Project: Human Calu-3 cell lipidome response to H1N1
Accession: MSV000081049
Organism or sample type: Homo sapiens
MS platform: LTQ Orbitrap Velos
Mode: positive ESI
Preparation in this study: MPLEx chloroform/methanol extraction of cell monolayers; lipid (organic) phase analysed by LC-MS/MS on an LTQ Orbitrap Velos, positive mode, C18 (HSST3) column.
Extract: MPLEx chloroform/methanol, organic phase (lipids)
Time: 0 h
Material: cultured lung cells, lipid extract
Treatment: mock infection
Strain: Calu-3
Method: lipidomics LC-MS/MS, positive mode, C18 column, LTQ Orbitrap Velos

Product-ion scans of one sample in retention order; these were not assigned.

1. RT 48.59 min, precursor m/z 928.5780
287.0207/83, 534.4736/32, 617.6849/32, 618.9109/28, 620.3594/34, 667.6936/30, 674.3401/27, 686.7729/100, 738.7135/59, 769.3248/33, 827.7927/27, 843.0264/28, 866.6318/28, 868.6639/71, 869.5430/46, 870.7916/84, 884.8870/32, 887.6117/52, 899.9528/28, 910.7764/63, 911.6641/41, 919.4624/47

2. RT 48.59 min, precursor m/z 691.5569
184.0706/100, 185.0741/28, 186.0748/12

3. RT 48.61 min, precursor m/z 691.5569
183.9992/100, 185.0999/44, 186.0720/9, 349.2421/4, 368.4135/4, 521.5486/4, 565.5030/5, 568.2292/3, 590.2993/3, 597.5442/4, 607.5081/7, 619.3519/3, 631.1960/4, 673.6430/15

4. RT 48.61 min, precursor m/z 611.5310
91.0530/15, 93.0686/15, 95.0843/28, 97.0999/100, 105.0684/12, 107.0841/13, 109.0996/20, 111.1153/39, 119.0838/16, 121.0994/17, 123.1151/8, 131.0837/11, 133.0993/11, 135.1148/7, 145.0991/8, 147.1145/7, 149.0420/7, 221.0804/7, 285.0049/9, 287.2333/7, 355.0652/7, 356.0657/9

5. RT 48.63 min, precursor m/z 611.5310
160.9542/11, 173.0773/17, 175.0820/10, 187.0938/18, 191.1771/12, 203.1763/54, 206.1382/8, 213.2502/19, 217.1080/11, 241.1621/18, 263.3120/31, 269.1564/82, 287.2794/24, 305.2403/18, 307.2234/100, 345.2768/9, 355.1646/19, 356.0485/27, 379.0994/20, 481.2309/10, 491.4134/10, 593.8519/32

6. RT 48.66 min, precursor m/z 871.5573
97.9706/12, 109.9699/12, 168.1596/12, 184.0707/41, 201.2030/12, 250.8260/11, 272.9670/13, 283.0148/98, 343.2612/19, 369.2713/24, 370.2957/15, 611.5289/100, 692.0516/13, 717.0749/11, 829.8826/14

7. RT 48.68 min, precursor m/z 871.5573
283.0760/7, 559.5134/3, 585.3998/5, 611.5394/100, 786.6366/4, 853.4265/10

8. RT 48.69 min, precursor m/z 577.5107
93.0686/4, 95.0843/52, 97.0999/22, 107.0841/5, 109.0997/37, 111.1153/9, 113.0947/3, 121.0995/14, 123.1151/18, 125.1307/3, 135.1148/14, 137.1304/8, 149.1302/8, 151.1458/6, 163.1455/4, 165.1615/5, 177.1612/2, 221.2236/2, 239.2332/15, 247.2383/7, 265.2487/21, 577.5104/100

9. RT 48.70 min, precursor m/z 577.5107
123.0480/6, 135.0847/4, 137.1182/5, 149.0618/5, 151.1263/9, 163.0831/4, 165.0639/4, 221.2362/5, 239.1895/49, 247.1591/17, 265.2136/100, 266.2719/4, 303.2672/5, 321.3194/45, 503.4983/22, 559.5173/11, 560.4964/6, 568.4228/3

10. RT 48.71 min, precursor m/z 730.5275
183.9661/100, 671.4374/15, 700.6136/3, 713.5793/3

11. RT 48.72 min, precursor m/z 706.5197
183.9522/100, 184.9791/22, 186.0090/18, 228.9556/3, 388.7478/3, 436.3048/3, 463.4296/7, 482.3484/5, 494.3464/3, 631.6639/3, 661.5543/3, 687.6593/8, 689.1238/4

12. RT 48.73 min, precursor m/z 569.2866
401.1010/18, 457.1624/100, 513.2244/16

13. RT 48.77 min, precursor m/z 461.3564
85.1203/20, 99.0710/23, 141.0856/76, 149.0793/6, 155.1676/41, 166.9596/6, 289.1090/100, 303.1154/78, 307.2393/44, 321.1870/38, 443.3730/9

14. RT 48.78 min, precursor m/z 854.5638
184.0429/62, 227.1619/22, 560.3749/17, 570.3712/15, 583.5166/12, 589.8500/26, 594.5741/22, 669.5000/27, 688.1801/31, 711.6310/25, 726.7180/19, 728.4628/16, 767.4832/99, 768.4742/14, 770.4940/17, 792.7875/18, 794.7455/37, 795.6476/70, 798.5952/24, 818.8265/13, 836.7526/82, 837.6565/100

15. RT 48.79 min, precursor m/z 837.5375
184.0621/9, 329.2844/7, 348.7300/6, 480.5369/13, 481.1993/29, 516.6255/10, 525.1781/13, 535.2651/7, 651.5892/9, 652.5012/60, 654.5389/8, 696.4360/10, 739.7186/7, 752.6222/41, 763.5461/10, 777.4755/10, 778.6384/62, 779.6168/13, 800.6447/8, 801.8823/7, 819.6097/100, 820.3994/12

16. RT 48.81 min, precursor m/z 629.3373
129.0354/23, 148.9789/30, 151.0528/38, 217.2352/53, 225.2245/58, 235.2755/23, 271.3010/26, 301.3488/23, 307.3267/26, 313.3018/29, 321.7436/28, 339.3966/58, 345.3542/82, 346.3911/23, 347.3361/100, 353.1509/43, 377.3727/79, 517.4304/30, 555.4985/46, 570.7121/37, 573.3497/33, 621.5198/43

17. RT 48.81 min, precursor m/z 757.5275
155.0081/11, 184.0705/100, 185.0742/15, 186.0744/5, 262.2493/15, 263.2526/10, 339.2841/17, 519.4911/4, 699.2538/6

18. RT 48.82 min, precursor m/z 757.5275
184.0593/10, 265.1996/3, 339.2608/100, 419.4140/5, 657.7410/3, 683.6827/10, 697.6282/6, 698.6924/16, 715.6919/4, 739.5392/51

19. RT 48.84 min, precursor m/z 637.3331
311.1781/4, 337.2074/4, 353.2284/4, 367.2403/11, 375.1252/40, 385.2647/4, 417.2052/4, 431.2209/100, 581.2710/6

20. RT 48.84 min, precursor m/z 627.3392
91.0531/34, 93.0686/53, 95.0843/100, 96.0240/11, 97.0997/33, 105.0687/24, 107.0841/38, 109.0997/69, 111.1148/15, 119.0843/32, 121.0993/85, 123.1153/23, 131.0840/24, 133.0992/33, 135.1147/60, 147.1154/14, 149.1301/28, 163.1458/22, 247.2396/14, 265.2495/21, 339.2852/55, 577.4852/14

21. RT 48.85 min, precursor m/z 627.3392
135.0247/4, 145.0851/8, 177.1220/4, 189.1140/11, 201.2174/6, 203.2236/6, 225.1335/4, 229.2334/4, 247.2192/8, 261.1709/8, 271.3151/18, 289.3107/4, 297.3165/10, 313.3737/16, 315.2919/5, 327.3053/8, 339.2989/100, 340.3136/8, 341.3006/5, 345.3575/28, 371.3643/19, 553.7094/5

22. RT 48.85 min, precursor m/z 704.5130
183.9666/100, 185.0461/20

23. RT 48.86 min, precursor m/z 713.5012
95.0844/18, 97.1000/7, 98.9830/12, 109.0998/13, 121.0996/8, 123.1152/8, 135.1150/8, 136.9980/12, 149.1305/4, 155.0083/100, 184.0707/7, 195.0389/8, 211.0336/61, 239.2336/8, 247.2388/6, 265.2489/12, 375.2247/23, 393.2353/5, 401.2398/10, 529.4707/7, 577.5104/5, 713.5015/84

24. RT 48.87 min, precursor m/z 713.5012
155.0084/6, 210.9484/8, 239.2276/2, 247.2312/2, 265.2183/8, 285.3020/2, 303.2222/7, 321.3175/4, 375.1994/15, 376.2985/2, 393.1980/13, 394.3116/3, 401.3329/4, 419.3106/6, 431.2976/1, 449.2805/5, 457.2516/3, 475.2829/4, 577.5392/28, 578.5431/7, 653.5851/7, 713.5002/100

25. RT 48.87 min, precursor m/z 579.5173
93.0686/12, 95.0843/100, 96.0876/32, 97.0999/40, 98.1032/13, 107.0840/12, 109.0997/64, 110.1029/23, 111.1153/14, 121.0994/27, 122.1027/12, 123.1151/25, 124.1185/10, 135.1149/23, 136.1184/10, 137.1304/7, 149.1302/11, 150.1340/5, 163.1456/5, 265.2480/7, 266.2517/7, 579.5168/12

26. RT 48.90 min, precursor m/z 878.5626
184.0060/67, 255.2525/28, 282.2976/15, 298.9685/27, 300.9597/18, 354.1412/16, 575.7949/18, 596.4194/36, 612.7290/25, 618.9326/25, 679.6398/32, 693.8639/25, 695.9031/27, 736.4764/19, 793.3699/19, 819.6984/83, 820.7134/16, 822.6637/23, 859.8058/25, 860.8699/100, 861.6881/39, 869.8307/23

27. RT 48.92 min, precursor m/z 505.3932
155.0334/6, 175.0931/5, 190.2387/6, 255.0394/6, 283.1924/5, 291.1867/7, 372.3688/5, 392.3187/5, 397.3992/6, 399.7683/5, 411.4950/5, 414.8695/6, 417.4649/7, 429.3575/7, 432.3073/7, 445.1688/9, 449.1750/15, 451.3651/6, 459.4821/6, 460.5509/13, 469.3690/7, 487.4575/100

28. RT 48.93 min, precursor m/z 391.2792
160.9541/25, 195.1495/79, 222.2568/22, 265.1300/17, 280.2500/13, 313.1542/21, 317.3370/85, 331.0185/21, 347.0422/31, 355.3548/38, 373.4212/100, 374.4311/16, 375.2109/41

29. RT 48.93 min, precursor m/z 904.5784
94.9094/6, 117.1310/6, 152.0528/6, 184.0704/100, 255.1566/7, 286.9863/41, 341.9207/8, 371.0323/6, 377.0686/6, 471.6840/8, 553.0755/7, 595.2072/7

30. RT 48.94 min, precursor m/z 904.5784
243.1921/10, 287.0248/100, 536.5309/11, 565.3517/18, 605.5371/27, 611.9564/14, 642.7141/13, 645.9427/13, 649.3901/10, 710.9232/15, 727.5422/16, 731.1219/15, 742.5995/22, 744.6594/11, 801.2806/11, 819.6786/75, 827.6274/12, 844.7039/17, 845.8397/20, 846.5597/61, 858.7814/14, 887.2976/66

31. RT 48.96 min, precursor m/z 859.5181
282.9374/100, 577.5242/36, 599.5331/31, 617.5526/9

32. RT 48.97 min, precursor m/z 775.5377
184.0274/42, 185.0959/32, 213.1845/29, 389.2212/18, 436.4401/33, 443.1129/32, 459.6660/20, 477.5127/18, 501.5240/34, 507.2198/22, 558.4643/55, 584.5786/23, 588.5672/26, 606.4933/31, 627.2421/24, 677.5211/20, 704.6628/64, 716.5591/45, 719.0173/30, 739.7676/19, 747.6221/30, 757.4966/100

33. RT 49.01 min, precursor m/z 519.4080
209.2329/4, 215.1119/3, 235.1579/4, 262.2154/31, 263.3202/34, 267.2189/6, 280.3218/8, 292.3249/4, 337.3219/4, 387.3520/4, 393.2931/6, 416.0385/3, 425.3911/5, 445.5359/4, 459.4470/4, 461.3851/7, 463.4521/11, 483.4464/5, 489.5330/18, 501.5624/100, 502.3584/8, 504.2791/4

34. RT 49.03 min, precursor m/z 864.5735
184.1221/18, 258.1611/62, 324.2794/17, 356.3848/13, 518.5015/18, 566.5687/26, 607.6166/100, 624.5418/19, 628.5061/20, 661.3629/15, 665.5439/28, 679.6243/16, 681.3805/12, 692.3676/15, 701.4360/15, 763.6091/15, 804.8883/22, 807.0691/21, 820.6904/31, 829.7446/20, 846.4520/67, 850.1932/23

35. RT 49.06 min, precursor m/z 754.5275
184.1421/52, 222.0893/6, 463.2640/6, 476.3805/5, 485.3068/13, 487.4334/7, 497.4066/17, 525.3332/3, 565.6714/15, 566.5015/6, 569.2964/3, 570.5108/9, 571.7744/6, 585.4160/7, 666.7272/8, 681.5469/5, 694.6173/37, 695.4266/9, 698.6427/4, 699.4023/5, 736.5865/17, 754.5208/100

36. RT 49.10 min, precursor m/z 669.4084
253.2526/29, 311.2681/16, 363.3309/9, 367.2985/22, 483.3582/40, 571.6190/29, 609.2799/33, 613.5016/100, 615.7005/20, 625.6458/14, 651.3930/41, 652.2548/28, 661.5186/61

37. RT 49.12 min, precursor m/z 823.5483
184.0108/37, 387.2669/16, 455.3565/11, 459.3963/25, 465.2685/28, 471.1689/15, 483.4967/11, 485.3367/29, 541.2842/9, 600.5707/23, 605.6342/21, 623.6120/13, 649.6798/11, 669.8079/10, 679.3455/11, 700.7152/14, 722.6096/18, 724.5271/20, 767.6913/12, 781.8917/11, 805.5665/100, 814.8839/30

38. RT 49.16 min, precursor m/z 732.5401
184.1269/100, 185.1112/13, 398.1268/3, 452.3100/5, 494.0213/4, 554.3043/4, 609.4725/7, 620.8187/6, 672.3792/4, 674.6191/10, 715.4357/10, 717.5806/5

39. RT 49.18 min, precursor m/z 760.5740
183.9987/100, 522.3635/7, 575.5343/83, 619.6359/5, 699.5841/5, 742.6066/14, 743.5187/3

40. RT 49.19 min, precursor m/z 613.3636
444.1741/8, 445.1774/11, 499.2336/6, 500.2356/47, 501.2387/100, 556.2980/5, 557.3002/26

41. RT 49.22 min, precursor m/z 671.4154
184.0880/100, 227.1455/21, 285.2924/27, 310.2719/40, 347.3249/39, 415.3287/27, 429.2561/43, 474.2471/24, 482.4105/29, 508.2029/58, 573.5056/32, 582.2924/27, 583.8307/53, 612.6067/49, 614.5651/83, 615.6863/52, 616.5993/23, 621.7252/56, 652.7786/87, 653.6970/36, 654.4625/53, 655.3976/51

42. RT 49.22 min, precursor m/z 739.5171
93.0687/5, 95.0844/17, 97.1000/8, 98.9830/13, 107.0842/6, 109.0998/14, 121.0996/15, 123.1153/6, 135.1150/14, 136.9980/9, 149.1304/8, 155.0083/100, 184.0707/21, 195.0390/7, 211.0336/61, 247.2386/9, 265.2490/23, 303.2641/10, 321.2746/4, 401.2400/18, 475.2754/6, 739.5172/76

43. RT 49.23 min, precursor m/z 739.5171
154.9735/16, 195.1120/3, 210.9953/25, 219.1891/4, 247.2114/23, 265.2631/77, 266.3241/9, 275.3149/4, 285.2211/17, 303.2463/59, 304.3433/4, 321.2957/28, 339.3183/4, 401.2386/36, 402.3325/5, 419.2658/32, 457.2837/25, 475.2971/40, 529.5332/9, 603.5954/100, 604.6885/22, 683.4917/6

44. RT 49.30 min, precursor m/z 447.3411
85.1203/6, 141.0808/42, 148.9699/12, 289.0613/100, 307.1844/20

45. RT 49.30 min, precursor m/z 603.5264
93.0688/9, 95.0844/59, 97.1000/32, 99.0792/3, 107.0842/10, 109.0998/43, 111.1154/12, 113.0947/5, 121.0996/29, 123.1153/15, 125.1309/3, 135.1150/29, 137.1305/6, 149.1304/18, 151.1460/8, 163.1459/8, 165.1617/7, 177.1611/4, 191.1772/3, 247.2386/15, 265.2491/39, 603.5260/100

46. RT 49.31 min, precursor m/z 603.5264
135.0934/6, 149.1297/5, 151.1503/4, 165.1417/4, 177.1366/3, 247.2649/15, 265.1927/100, 266.1791/4, 303.2876/3, 314.3878/5, 321.2773/50, 341.3325/4, 342.3980/4, 343.3691/5, 529.4785/27, 530.5164/4, 585.8184/3

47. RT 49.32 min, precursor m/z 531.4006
111.0736/4, 273.1404/36, 291.1511/27, 345.2007/100, 513.3892/57

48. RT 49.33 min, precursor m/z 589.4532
135.0257/5, 205.2569/4, 233.2706/4, 239.1410/4, 251.2629/7, 255.1473/4, 265.2566/11, 308.2682/5, 310.8507/4, 313.3462/100, 327.3748/27, 339.1400/5, 343.2816/5, 393.0993/4, 444.3591/3, 468.3627/4, 503.4178/4, 515.7129/6, 531.4208/5, 559.4324/4, 571.3467/22, 572.2781/6

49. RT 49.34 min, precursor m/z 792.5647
184.0714/100, 339.3583/12, 385.2361/8, 454.1738/8, 486.2886/5, 506.4650/21, 519.2078/10, 534.3730/7, 606.7699/7, 609.4052/77, 610.1744/10, 618.6783/9, 678.5521/22, 680.8977/6, 705.3740/13, 732.5450/6, 733.5336/13, 734.1589/11, 745.2673/10, 746.6483/11, 774.7040/51, 775.3983/6

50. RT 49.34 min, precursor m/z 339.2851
93.0687/5, 95.0843/21, 97.0636/3, 97.0999/14, 107.0842/5, 109.0997/13, 111.0791/2, 111.1154/5, 121.0995/15, 123.1151/6, 125.0943/2, 135.1149/14, 137.1306/2, 139.1100/3, 149.1302/8, 153.1254/3, 163.1460/3, 165.1616/2, 177.1615/2, 247.2382/4, 265.2485/4, 339.2845/100

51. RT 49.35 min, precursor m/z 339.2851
94.9998/12, 121.1115/12, 123.1274/9, 125.0935/6, 135.0614/18, 137.1512/11, 139.0576/5, 149.0986/19, 151.0847/7, 153.1150/6, 163.1292/13, 165.2080/7, 173.2131/5, 177.1205/5, 191.1548/5, 247.2357/36, 263.2852/7, 265.1862/100, 303.3696/10, 304.3430/6, 321.2016/37, 322.3593/14

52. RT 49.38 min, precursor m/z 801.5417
184.0748/100, 219.2337/22, 443.3404/36, 461.3535/21, 462.2736/36, 463.2881/19, 466.4054/23, 489.3135/36, 559.6469/16, 560.4214/25, 684.0885/31, 703.6044/16, 713.7249/17, 730.5725/23, 741.9434/20, 742.6693/42, 745.7322/16, 765.7321/27, 774.5647/20, 783.8267/75, 784.5653/26, 791.9235/24

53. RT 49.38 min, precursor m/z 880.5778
97.0525/4, 120.1248/4, 121.8874/5, 135.1758/6, 158.9503/5, 184.0706/100, 234.9870/4, 286.9862/88, 294.8113/6, 327.7599/5, 447.2764/5, 467.8792/6, 500.2158/6, 517.4568/5, 591.2747/6, 708.4004/5, 819.3417/6

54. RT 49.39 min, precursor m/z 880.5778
184.0829/7, 286.8819/100, 287.7601/8, 463.1360/12, 577.1991/5, 603.6443/11, 617.5593/5, 624.6709/9, 625.5162/11, 663.6305/5, 697.8552/7, 739.7916/5, 792.8632/4, 800.9631/7, 820.7118/17, 821.7261/14, 824.4865/5, 844.4373/5, 862.8132/10, 863.4384/6, 864.0454/6, 880.5845/5

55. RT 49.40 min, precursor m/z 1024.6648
520.5460/23, 682.6317/3, 844.7295/11, 862.6174/11, 1006.7284/100

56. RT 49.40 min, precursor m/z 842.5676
106.0545/7, 184.0703/100, 185.0727/11, 269.0648/9, 283.0151/14, 350.0076/7, 431.5206/6, 480.3346/9, 512.6506/6, 530.9626/7, 578.3532/6, 582.6983/5, 730.1216/7

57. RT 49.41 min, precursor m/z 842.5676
283.0896/63, 465.4777/36, 518.5983/27, 547.6456/22, 558.3765/18, 561.6322/100, 572.8256/33, 577.4928/47, 586.5924/17, 601.6168/26, 640.7310/15, 685.5992/24, 713.5287/19, 766.6357/17, 780.5251/21, 781.6880/36, 783.4446/61, 785.7463/30, 798.7236/28, 821.1787/18, 825.1165/44, 825.8406/52

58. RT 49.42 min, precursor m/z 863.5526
283.0023/38, 284.9059/19, 475.2295/33, 518.4951/15, 520.5126/29, 538.5927/23, 539.5674/33, 579.5267/18, 581.3428/27, 597.4206/18, 599.5637/16, 603.8517/32, 605.3759/14, 691.5253/13, 740.7114/15, 762.7368/20, 803.5099/31, 805.9270/15, 807.1774/17, 845.6162/100, 846.6569/14, 863.5551/51

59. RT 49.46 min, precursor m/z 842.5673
315.1960/15, 481.1441/36, 587.4116/16, 608.7578/44, 657.6689/45, 659.3976/26, 682.5681/39, 684.4562/36, 712.4285/16, 713.8611/18, 729.4104/19, 731.7316/34, 741.4060/19, 744.8932/22, 757.8835/16, 768.3209/49, 783.5396/24, 784.5211/73, 797.3553/24, 807.8223/17, 823.5525/14, 824.7207/100

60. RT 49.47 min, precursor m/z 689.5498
184.1308/100, 265.1745/38, 483.0441/34, 547.6600/7, 559.8393/36, 591.4222/22, 630.6866/12, 633.3435/27, 635.4114/7, 644.7133/15, 671.6729/33

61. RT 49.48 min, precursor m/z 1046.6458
884.6899/100, 885.7263/11

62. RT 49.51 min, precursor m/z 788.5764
184.0790/100, 185.1628/3, 186.1442/5, 464.3913/4, 522.4376/35, 531.7246/4, 544.4177/3, 550.3677/7, 557.4695/3, 582.1660/3, 603.5588/28, 605.5404/7, 626.3787/6, 648.3345/8, 652.3857/3, 653.8022/3, 678.4617/8, 728.7690/10, 729.6093/8, 730.6569/6, 770.6924/72, 771.8763/4

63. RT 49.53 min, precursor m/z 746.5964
184.0375/100, 185.0767/11, 380.3141/3, 463.4138/4, 499.1703/4, 527.2581/5, 575.5901/5, 588.3516/10, 589.4259/4, 686.9589/5, 689.0435/4, 693.6846/4, 696.5221/3, 728.8381/3, 729.6854/7, 730.8041/10
